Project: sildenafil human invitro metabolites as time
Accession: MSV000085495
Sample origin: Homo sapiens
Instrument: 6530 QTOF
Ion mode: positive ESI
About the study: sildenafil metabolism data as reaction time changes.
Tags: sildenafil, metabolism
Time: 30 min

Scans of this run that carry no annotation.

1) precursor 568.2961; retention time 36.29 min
(100.0472 100)
(101.0512 11)
(171.0681 4)
(184.0769 5)

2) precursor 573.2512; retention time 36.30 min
(135.1125 1)
(253.1063 2)
(271.1160 3)
(272.1155 1)
(325.1278 2)
(343.1358 26)
(344.1380 6)
(345.1366 2)
(485.1876 1)
(501.2250 12)
(502.2338 5)
(573.2502 100)

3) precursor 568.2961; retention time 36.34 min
(100.0473 100)
(101.0506 11)
(107.0853 4)
(184.0715 6)

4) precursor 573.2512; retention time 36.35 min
(109.1002 1)
(271.1142 4)
(325.1273 3)
(343.1340 31)
(344.1375 4)
(345.1379 1)
(485.1926 2)
(501.2266 14)
(502.2327 4)
(573.2506 100)

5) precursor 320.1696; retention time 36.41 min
(100.0467 100)
(101.0456 25)
(102.0534 20)
(110.9704 16)
(115.0168 31)
(118.0765 19)
(119.0828 17)
(125.0569 17)
(151.0666 18)
(159.0336 17)
(159.1174 49)
(171.0629 41)
(175.1143 19)
(188.0836 19)

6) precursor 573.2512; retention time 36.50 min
(121.0997 1)
(133.0914 1)
(253.1059 1)
(271.1133 3)
(289.1227 2)
(325.1234 4)
(343.1354 32)
(344.1376 6)
(413.1742 2)
(485.2000 2)
(501.2283 15)
(502.2296 5)
(573.2505 100)

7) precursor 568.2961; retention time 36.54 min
(100.0476 100)
(101.0484 12)
(184.0714 5)

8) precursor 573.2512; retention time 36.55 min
(100.0446 1)
(105.0679 1)
(253.0997 2)
(271.1172 3)
(325.1247 3)
(343.1334 31)
(344.1369 6)
(345.1364 1)
(485.1907 2)
(501.2289 13)
(502.2286 5)
(573.2502 100)

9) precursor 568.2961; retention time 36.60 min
(100.0469 100)
(101.0499 14)
(143.0717 4)
(184.0694 5)

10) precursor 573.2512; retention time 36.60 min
(119.0828 2)
(253.1072 2)
(271.1151 6)
(272.1156 2)
(325.1226 3)
(343.1336 33)
(344.1369 7)
(345.1405 1)
(485.2057 2)
(501.2282 12)
(502.2345 4)
(573.2491 100)

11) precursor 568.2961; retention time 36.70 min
(100.0472 100)
(101.0483 14)

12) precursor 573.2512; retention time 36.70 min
(253.1029 2)
(271.1141 6)
(325.1235 3)
(343.1352 30)
(344.1408 5)
(485.1940 1)
(501.2279 15)
(502.2339 3)
(503.2369 2)
(573.2503 100)

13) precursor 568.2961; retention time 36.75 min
(100.0473 100)
(101.0518 11)
(143.0688 7)

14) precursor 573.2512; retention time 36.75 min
(271.1142 5)
(325.1250 2)
(343.1343 30)
(344.1365 6)
(345.1421 1)
(485.2033 3)
(501.2263 13)
(502.2339 3)
(573.2496 100)

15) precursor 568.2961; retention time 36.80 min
(100.0473 100)
(101.0496 11)
(271.1148 4)

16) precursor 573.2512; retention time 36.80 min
(253.1015 2)
(271.1140 5)
(289.1276 1)
(325.1227 2)
(343.1358 25)
(344.1404 6)
(485.1875 2)
(501.2309 14)
(502.2319 4)
(573.2508 100)

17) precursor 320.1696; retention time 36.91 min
(100.0470 100)
(101.0571 15)
(110.9723 12)
(112.0751 23)
(125.0615 14)
(133.0638 13)
(133.0989 24)
(159.0787 10)
(163.0717 14)
(171.0843 17)
(197.0923 20)
(200.1507 10)
(216.1733 11)
(303.1339 12)

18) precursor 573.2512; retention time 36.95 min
(109.1000 1)
(253.1029 2)
(271.1139 5)
(325.1228 2)
(343.1346 30)
(344.1385 6)
(345.1378 1)
(485.1932 1)
(501.2280 15)
(502.2308 4)
(573.2516 100)

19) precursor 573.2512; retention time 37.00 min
(253.1045 1)
(271.1150 4)
(272.1112 1)
(325.1237 3)
(343.1346 29)
(344.1390 5)
(485.1989 2)
(501.2292 13)
(502.2316 5)
(573.2505 100)

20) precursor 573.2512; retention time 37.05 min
(100.0465 2)
(253.1017 2)
(271.1132 4)
(325.1276 2)
(343.1351 31)
(344.1394 6)
(345.1397 1)
(501.2287 12)
(502.2315 4)
(573.2484 100)

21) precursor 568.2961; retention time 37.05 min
(100.0474 100)
(101.0479 4)
(133.0829 4)
(135.1150 5)

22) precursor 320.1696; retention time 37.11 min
(100.0468 100)
(106.0603 12)
(107.0697 24)
(110.9733 11)
(121.0844 11)
(131.0725 7)
(132.0069 12)
(133.0991 7)
(143.0801 15)
(157.9035 6)
(161.1259 6)
(183.0139 9)
(187.0745 12)
(231.1149 6)

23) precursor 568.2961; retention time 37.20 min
(100.0473 100)
(101.0497 12)
(133.0857 7)

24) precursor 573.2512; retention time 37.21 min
(253.1015 3)
(271.1150 5)
(289.1234 1)
(325.1240 4)
(343.1348 31)
(344.1398 4)
(501.2285 14)
(502.2276 4)
(573.2498 100)

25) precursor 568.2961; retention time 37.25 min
(100.0469 100)
(101.0522 12)
(133.0897 5)
(199.1339 5)

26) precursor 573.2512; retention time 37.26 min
(253.1054 2)
(271.1144 7)
(325.1248 2)
(343.1344 30)
(344.1399 7)
(485.1946 2)
(501.2290 15)
(502.2287 3)
(503.2260 1)
(573.2495 100)

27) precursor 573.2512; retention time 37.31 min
(271.1172 4)
(325.1236 3)
(343.1350 37)
(344.1399 6)
(485.1921 2)
(501.2320 14)
(502.2351 4)
(573.2501 100)

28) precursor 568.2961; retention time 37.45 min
(100.0472 100)
(101.0487 8)
(117.0642 4)
(287.1412 4)

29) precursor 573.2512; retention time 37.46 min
(253.1004 2)
(271.1153 4)
(325.1226 3)
(343.1363 30)
(344.1410 5)
(345.1454 1)
(413.1754 1)
(429.2117 2)
(485.1954 2)
(501.2301 13)
(502.2260 3)
(573.2499 100)

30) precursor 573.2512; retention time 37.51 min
(271.1115 4)
(325.1244 1)
(343.1356 30)
(344.1368 7)
(485.2034 2)
(501.2292 16)
(502.2382 5)
(573.2499 100)

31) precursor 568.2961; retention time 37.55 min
(100.0469 100)
(101.0490 12)

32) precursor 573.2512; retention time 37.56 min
(109.0989 1)
(239.0862 1)
(271.1114 4)
(325.1233 3)
(343.1353 27)
(344.1367 5)
(457.2058 2)
(485.1936 2)
(501.2274 13)
(502.2286 4)
(503.2332 2)
(573.2488 100)

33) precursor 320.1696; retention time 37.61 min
(100.0494 100)
(101.0529 28)
(106.0638 18)
(109.1006 18)
(112.9942 31)
(121.0678 24)
(122.0267 21)
(125.0574 26)
(130.8902 17)
(139.0059 33)
(141.0666 21)
(147.1213 15)
(151.0047 20)
(181.0546 16)

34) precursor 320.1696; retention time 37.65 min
(100.0464 100)
(101.0543 10)
(107.0186 13)
(107.0820 14)
(119.0821 13)
(125.0563 32)
(135.0456 14)
(137.0631 12)
(147.1137 16)
(149.0213 28)
(150.0236 18)
(167.1125 14)
(171.1030 15)
(190.8989 15)

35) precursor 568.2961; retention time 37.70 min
(100.0474 100)
(100.1156 4)
(101.0488 6)

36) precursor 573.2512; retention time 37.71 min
(121.0989 2)
(131.0348 1)
(162.9436 1)
(185.9511 1)
(253.1120 2)
(269.1024 1)
(271.1133 6)
(325.1210 2)
(343.1358 28)
(344.1396 8)
(429.2085 1)
(501.2278 17)
(502.2278 6)
(573.2496 100)

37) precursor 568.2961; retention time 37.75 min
(100.0464 100)
(101.0454 12)
(107.0845 5)
(287.1429 8)

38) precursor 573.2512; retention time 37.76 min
(105.0682 2)
(133.0936 2)
(173.1229 2)
(184.0802 2)
(239.0985 4)
(253.0999 4)
(267.0871 2)
(271.1119 4)
(325.1242 2)
(343.1353 33)
(344.1359 12)
(501.2280 18)
(502.2362 9)
(573.2486 100)

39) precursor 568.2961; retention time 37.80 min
(100.0470 100)
(101.0503 12)
(143.0654 5)

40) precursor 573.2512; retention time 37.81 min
(119.0811 2)
(123.0791 3)
(147.1114 3)
(239.0947 6)
(253.1093 2)
(271.1097 5)
(325.1286 2)
(343.1373 30)
(344.1370 12)
(350.1968 2)
(485.1867 2)
(501.2304 12)
(502.2259 3)
(573.2482 100)

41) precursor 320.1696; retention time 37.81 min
(100.0466 100)
(104.0152 11)
(107.0306 11)
(117.0659 12)
(121.0241 31)
(124.9904 23)
(125.0510 15)
(131.0771 41)
(140.9163 14)
(147.0802 20)
(149.0280 22)
(162.0072 11)
(201.9901 13)
(296.9215 17)

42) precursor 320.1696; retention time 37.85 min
(100.0487 73)
(101.0488 57)
(111.0396 47)
(111.0744 48)
(116.0623 38)
(119.0849 39)
(121.0274 100)
(131.0835 65)
(139.9140 43)
(144.0540 64)
(144.0779 45)
(149.0209 63)
(167.0365 64)
(260.0763 37)

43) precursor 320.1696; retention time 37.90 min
(100.0459 100)
(105.0712 24)
(107.0819 40)
(121.0687 11)
(126.9629 14)
(129.0633 20)
(130.8875 21)
(132.9007 19)
(140.9588 22)
(146.9270 21)
(149.0235 35)
(149.8357 12)
(185.0484 22)
(201.9445 16)

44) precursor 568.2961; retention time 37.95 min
(100.0474 100)
(101.0494 6)
(133.0948 5)
(143.0691 4)

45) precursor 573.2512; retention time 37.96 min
(100.9891 2)
(200.0377 3)
(207.1174 3)
(239.0843 4)
(271.1160 4)
(272.1178 2)
(283.1390 3)
(325.1209 2)
(343.1334 23)
(344.1247 4)
(457.2011 4)
(501.2290 14)
(502.2325 5)
(573.2487 100)

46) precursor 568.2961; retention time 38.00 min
(100.0475 100)
(101.0491 12)
(174.9453 4)

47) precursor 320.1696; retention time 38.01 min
(100.0179 9)
(100.0473 100)
(125.0556 41)
(137.0082 14)
(139.0197 16)
(141.0700 8)
(166.8665 26)
(168.9356 9)
(170.8289 15)
(172.0780 12)
(185.1233 12)
(195.0817 20)
(202.9019 22)
(236.1241 11)

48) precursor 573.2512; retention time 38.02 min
(102.0667 4)
(174.9370 4)
(187.1097 3)
(204.8886 3)
(227.1311 5)
(239.0908 7)
(253.0981 4)
(325.1224 6)
(343.1351 20)
(344.1408 8)
(457.2050 3)
(501.2269 14)
(502.2281 9)
(573.2505 100)

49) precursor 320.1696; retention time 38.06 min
(100.0456 100)
(101.1399 20)
(109.0263 19)
(117.0167 27)
(121.0314 19)
(124.0754 38)
(125.0624 39)
(140.9626 42)
(145.0161 24)
(149.0605 19)
(150.8721 42)
(151.0062 22)
(171.0661 33)
(221.0893 28)

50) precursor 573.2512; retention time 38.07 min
(113.0623 4)
(241.9963 4)
(254.1452 3)
(271.1192 5)
(275.0916 6)
(325.1163 6)
(343.1408 28)
(344.1393 13)
(345.1479 4)
(369.7979 4)
(501.2303 15)
(502.2302 11)
(503.2277 3)
(573.2504 100)

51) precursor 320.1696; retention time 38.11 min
(100.0473 100)
(101.0473 48)
(101.9505 68)
(108.9166 13)
(110.9752 15)
(112.8995 18)
(120.9530 22)
(125.0568 79)
(133.1335 16)
(136.0565 39)
(143.0328 21)
(150.0934 13)
(186.9042 15)
(242.8878 26)

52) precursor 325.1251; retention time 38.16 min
(101.0362 47)
(105.0675 36)
(128.0580 22)
(131.9277 100)
(142.0774 33)
(154.8729 22)
(158.9111 58)
(158.9962 57)
(162.9049 29)
(202.9056 33)
(202.9882 29)
(229.8644 51)
(260.8632 27)
(303.1973 23)

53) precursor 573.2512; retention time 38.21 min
(163.0750 6)
(188.9171 4)
(224.9441 5)
(249.0833 6)
(271.1035 4)
(316.8402 6)
(325.1166 3)
(343.1300 16)
(345.1544 4)
(440.6601 6)
(450.2643 7)
(501.2223 22)
(502.2329 5)
(573.2517 100)

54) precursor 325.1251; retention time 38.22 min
(101.9466 18)
(102.9491 20)
(109.1070 31)
(128.9387 26)
(129.0702 17)
(132.8882 43)
(133.0173 23)
(134.0677 16)
(152.9549 21)
(176.9057 52)
(188.8836 21)
(202.9081 100)
(220.9200 51)
(221.1323 22)

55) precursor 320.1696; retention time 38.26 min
(100.0464 100)
(101.0492 16)
(119.9732 16)
(125.0641 17)
(132.8845 20)
(135.0398 28)
(155.0834 20)
(158.9767 43)
(159.0736 14)
(160.8669 23)
(169.0998 27)
(202.9023 56)
(219.0971 21)
(223.1024 41)

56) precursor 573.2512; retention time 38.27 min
(125.0631 7)
(147.0774 16)
(152.0650 6)
(271.1135 8)
(324.8542 7)
(343.1342 36)
(344.1389 11)
(345.1973 5)
(374.7881 12)
(454.1605 5)
(501.2433 8)
(502.2216 8)
(543.2281 5)
(573.2522 100)

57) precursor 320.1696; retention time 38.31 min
(100.0455 80)
(100.9373 40)
(105.9553 100)
(114.9788 31)
(141.0919 59)
(144.9263 27)
(155.0132 58)
(171.9153 34)
(197.1262 22)
(202.9032 99)
(204.8897 18)
(258.7985 23)
(265.1229 31)
(295.0830 45)

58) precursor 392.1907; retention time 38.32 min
(100.0446 100)
(105.0682 41)
(107.0878 17)
(111.0424 20)
(117.0486 26)
(120.0355 74)
(136.0576 45)
(144.0928 42)
(149.0277 41)
(150.0341 24)
(150.9301 28)
(180.8839 37)
(191.9072 32)
(274.8376 31)

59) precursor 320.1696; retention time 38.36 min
(100.0432 68)
(110.9867 19)
(119.0191 26)
(125.0550 48)
(127.0379 36)
(142.9470 33)
(146.8642 29)
(152.9472 25)
(168.9194 37)
(184.8905 19)
(186.9118 44)
(188.0900 18)
(195.0938 46)
(202.9049 100)

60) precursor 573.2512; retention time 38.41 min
(109.0967 12)
(145.0963 32)
(151.0542 12)
(188.9228 13)
(201.1254 16)
(220.8722 12)
(222.8947 24)
(253.1003 54)
(271.1228 17)
(343.1492 36)
(366.7239 12)
(405.3503 43)
(448.7001 15)
(573.2498 100)

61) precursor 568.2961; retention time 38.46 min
(100.0102 5)
(100.0472 100)
(101.0509 15)
(143.0769 10)
(163.1432 4)
(310.8491 4)
(313.7901 9)
(362.0757 5)
(402.7315 5)
(406.7894 6)
(410.8498 5)
(463.7148 6)

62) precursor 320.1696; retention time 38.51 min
(100.0453 100)
(110.9757 30)
(112.0762 17)
(117.0349 13)
(125.0569 12)
(158.8661 11)
(182.9179 23)
(198.9234 11)
(200.9269 25)
(202.9059 73)
(214.8481 13)
(220.9166 14)
(246.0970 14)
(256.8177 11)

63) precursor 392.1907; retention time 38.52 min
(100.0498 33)
(142.9924 36)
(146.9715 15)
(149.0295 21)
(194.0529 46)
(202.8853 29)
(204.8912 19)
(209.8473 19)
(216.9104 30)
(229.1674 20)
(242.9151 29)
(256.8219 21)
(272.8557 16)
(274.8411 100)

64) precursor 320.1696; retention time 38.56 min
(102.9523 25)
(108.0408 22)
(126.0647 58)
(144.9097 17)
(155.8802 50)
(162.8343 32)
(178.8938 53)
(184.9109 42)
(188.9233 42)
(202.9130 100)
(214.8745 15)
(220.9176 18)
(242.8311 42)
(256.8266 59)

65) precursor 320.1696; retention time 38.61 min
(100.0454 40)
(102.1218 19)
(111.8670 30)
(116.9461 16)
(119.0100 24)
(128.9392 69)
(134.9813 20)
(171.0640 21)
(180.9721 32)
(184.8898 20)
(202.9045 100)
(216.9181 14)
(220.9108 28)
(224.8783 53)

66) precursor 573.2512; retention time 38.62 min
(101.0584 79)
(160.1065 79)
(168.9205 23)
(227.1204 99)
(253.8261 26)
(308.9271 87)
(349.6723 23)
(359.7500 20)
(373.7822 20)
(388.8013 100)
(391.0352 54)
(391.8397 62)
(433.7506 17)
(487.2780 54)

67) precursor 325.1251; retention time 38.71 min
(119.0834 28)
(130.9014 28)
(133.1038 28)
(141.0688 32)
(145.0064 23)
(152.9019 82)
(167.0791 24)
(179.8573 20)
(192.0910 24)
(197.0659 19)
(198.9076 25)
(202.9097 100)
(220.9032 48)
(244.8675 33)

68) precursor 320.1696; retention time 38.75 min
(100.0445 23)
(100.9280 36)
(106.0380 22)
(125.0039 13)
(128.9317 14)
(130.8695 25)
(144.9187 11)
(176.9030 9)
(184.0792 19)
(184.9045 29)
(202.9116 100)
(211.8778 12)
(220.9112 49)
(244.8538 20)

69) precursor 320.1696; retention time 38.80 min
(100.0467 26)
(125.0602 23)
(128.8934 16)
(131.9405 8)
(140.9590 38)
(174.9489 7)
(184.8943 29)
(188.9255 17)
(202.9012 100)
(214.8788 30)
(216.8372 25)
(220.9207 8)
(234.1927 6)
(270.1787 7)

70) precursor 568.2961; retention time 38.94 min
(100.0084 9)
(100.0506 100)
(172.9055 9)
(200.8767 11)
(267.0451 9)
(288.9664 14)
(290.0757 10)
(292.1289 28)
(323.9267 12)
(394.7865 48)
(408.7934 24)
(453.9933 9)
(519.7677 9)
(565.3099 14)

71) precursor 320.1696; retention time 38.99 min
(100.0410 44)
(130.8839 7)
(133.9150 100)
(141.9180 11)
(144.9171 17)
(148.9183 7)
(152.1037 8)
(153.9020 32)
(166.9135 25)
(167.9909 12)
(184.9035 14)
(192.8961 14)
(202.9150 84)
(214.8672 8)

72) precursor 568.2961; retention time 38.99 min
(100.0461 100)
(107.0731 5)
(117.9012 5)
(135.0086 5)
(259.1468 10)
(286.8322 14)
(312.0696 8)
(332.3240 6)
(340.8095 13)
(352.8830 9)
(459.4654 5)
(466.6620 5)
(490.2268 7)
(491.3796 7)

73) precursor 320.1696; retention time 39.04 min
(118.0856 45)
(118.1190 10)
(129.1024 41)
(143.0452 44)
(144.9175 28)
(163.9502 54)
(168.9005 26)
(171.8736 21)
(184.8944 23)
(187.0116 17)
(202.9070 100)
(214.8534 13)
(228.8982 13)
(246.8970 19)

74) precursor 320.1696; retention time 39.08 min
(113.9085 10)
(118.9135 23)
(131.0105 8)
(140.9097 41)
(182.9292 13)
(188.9388 13)
(188.9787 7)
(198.9389 27)
(201.0478 11)
(201.1166 7)
(202.9100 100)
(218.8264 7)
(220.9194 26)
(230.8410 9)

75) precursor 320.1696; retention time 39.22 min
(100.0458 71)
(128.9372 21)
(129.8775 25)
(135.0431 46)
(144.9152 35)
(184.8902 43)
(186.9057 14)
(190.0982 13)
(193.8607 16)
(197.8557 44)
(201.8923 32)
(202.9049 100)
(220.9171 56)
(256.8196 13)

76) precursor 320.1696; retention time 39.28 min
(100.9231 21)
(114.9413 27)
(152.8636 16)
(159.8864 19)
(160.9640 19)
(162.8935 22)
(192.9265 27)
(192.9726 7)
(198.8775 31)
(202.9137 100)
(214.8566 50)
(214.9303 8)
(244.8603 19)
(286.7974 45)

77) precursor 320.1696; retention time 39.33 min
(102.1204 7)
(110.0056 45)
(123.8919 11)
(125.0552 32)
(144.9342 38)
(149.8585 17)
(152.8979 28)
(160.9055 23)
(165.8264 20)
(171.0618 7)
(172.9388 11)
(202.9144 100)
(221.8548 40)
(301.0580 9)

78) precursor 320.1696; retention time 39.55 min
(102.9438 28)
(114.8803 16)
(114.9116 12)
(128.8848 20)
(129.8799 47)
(134.8875 37)
(136.9267 64)
(140.9310 11)
(144.9110 33)
(171.9219 32)
(197.8704 18)
(202.9029 100)
(212.8562 18)
(256.8274 15)

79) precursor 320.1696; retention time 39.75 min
(100.0442 21)
(111.8706 44)
(115.9741 47)
(116.9204 26)
(118.9166 28)
(128.9483 47)
(140.9546 59)
(154.9521 29)
(172.9046 25)
(189.0564 61)
(202.9077 100)
(212.8635 26)
(214.8616 87)
(220.9180 30)

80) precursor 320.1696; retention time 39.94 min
(101.0424 16)
(116.9751 28)
(136.9113 12)
(144.9196 50)
(171.0601 38)
(173.9084 43)
(184.8903 43)
(188.9092 35)
(197.8620 40)
(202.9099 100)
(215.8690 28)
(220.9183 34)
(258.9239 15)
(293.7782 56)

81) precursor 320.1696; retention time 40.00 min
(111.8864 30)
(115.9491 25)
(125.0622 100)
(130.0769 12)
(130.9500 38)
(136.9174 32)
(139.9532 64)
(144.9307 64)
(149.9853 43)
(158.8875 16)
(162.8354 36)
(198.9821 26)
(236.8387 75)
(236.8830 13)

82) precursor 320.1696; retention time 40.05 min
(107.0567 10)
(137.9680 10)
(138.0126 8)
(138.9830 6)
(140.9001 9)
(144.8706 13)
(146.9073 25)
(162.8386 12)
(202.9059 100)
(208.9572 11)
(217.8751 16)
(220.9500 7)

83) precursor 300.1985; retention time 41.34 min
(102.9909 37)
(107.8958 38)
(112.8985 23)
(116.9263 14)
(120.9525 100)
(133.9212 17)
(138.9650 12)
(172.8593 41)
(178.9761 27)
(179.8656 26)
(180.9342 49)
(190.9336 25)
(204.9067 49)
(282.9088 21)

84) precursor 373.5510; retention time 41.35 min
(108.0413 19)
(118.9146 20)
(128.8702 9)
(136.0601 100)
(163.0678 13)
(165.0674 11)
(204.0656 17)
(214.8517 11)
(232.0617 13)
(259.8144 13)
(270.8124 12)
(291.8188 9)
(320.0520 21)
(356.7219 11)

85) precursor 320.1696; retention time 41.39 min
(100.0455 100)
(114.9894 76)
(133.9243 23)
(134.9113 93)
(140.9082 80)
(142.9198 26)
(144.9142 15)
(149.0641 16)
(162.9133 66)
(164.9586 30)
(184.9005 34)
(202.8988 14)
(204.8034 73)
(220.8961 17)

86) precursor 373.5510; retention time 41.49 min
(108.0430 37)
(109.0458 18)
(120.0412 18)
(120.0753 15)
(121.0560 17)
(123.0509 13)
(136.0605 100)
(138.8331 17)
(140.9146 43)
(148.0726 24)
(172.8644 17)
(188.8518 14)
(204.0598 17)
(265.0341 20)

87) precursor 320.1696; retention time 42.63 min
(115.8820 42)
(116.1352 6)
(121.0235 7)
(121.0518 8)
(144.9277 18)
(146.9337 44)
(152.9102 8)
(188.9323 29)
(202.9062 100)
(205.0017 33)
(205.0379 14)
(207.0623 6)
(214.8571 67)
(282.0012 8)

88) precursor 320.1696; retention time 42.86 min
(100.0432 25)
(136.9249 25)
(138.9192 51)
(138.9890 15)
(140.9173 100)
(157.0435 17)
(164.9045 35)
(171.0704 20)
(192.0700 41)
(196.9247 16)
(201.8550 13)
(206.8152 27)
(214.8374 19)
(220.9326 13)
